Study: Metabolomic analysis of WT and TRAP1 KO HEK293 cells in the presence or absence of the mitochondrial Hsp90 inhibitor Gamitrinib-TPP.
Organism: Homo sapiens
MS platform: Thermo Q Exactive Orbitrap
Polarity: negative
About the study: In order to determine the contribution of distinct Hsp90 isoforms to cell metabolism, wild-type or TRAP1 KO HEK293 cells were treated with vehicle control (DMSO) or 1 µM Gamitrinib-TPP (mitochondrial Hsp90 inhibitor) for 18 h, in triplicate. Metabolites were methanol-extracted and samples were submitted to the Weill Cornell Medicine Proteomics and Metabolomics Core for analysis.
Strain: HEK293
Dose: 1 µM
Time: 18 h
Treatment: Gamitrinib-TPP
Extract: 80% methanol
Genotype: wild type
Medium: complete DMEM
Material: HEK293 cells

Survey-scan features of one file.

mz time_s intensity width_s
213.094 438 1.6e5 15
228.065 438 1.3e5 12
252.083 438 9.8e4 13
365.167 438 7.3e4 11
218.092 438 6.7e4 7
219.088 438 4.4e4 15
184.098 438 3.4e4 19
158.127 438 2.7e4 58
160.007 438 2.6e4 10
130.083 439 3.3e5 15
130.049 439 1.3e5 11
198.075 439 9.5e4 17
370.080 439 8.8e4 16
158.119 439 7.1e4 14
425.175 439 2.9e4 10
262.130 439 2.7e4 9
186.077 439 2.7e4 31
144.030 440 1.7e5 20
437.214 440 1.7e5 7
256.077 440 8.2e4 11
416.089 440 4.2e4 16
219.101 440 3.8e4 14
453.183 440 2.7e4 6
254.080 442 2.7e5 11
146.082 442 7.6e4 14
276.062 442 4.0e4 11
316.080 442 3.6e4 12
392.070 442 2.8e4 16
244.100 442 2.7e4 10
267.074 443 1.9e5 17
382.110 443 1.6e5 14
322.077 443 9.4e4 12
176.093 443 9.2e4 15
371.180 443 6.4e4 10
322.088 443 4.1e4 11
303.081 443 3.8e4 12
404.092 443 3.7e4 9
240.086 443 3.5e4 10
202.109 443 3.4e4 10
459.197 443 3.0e4 6
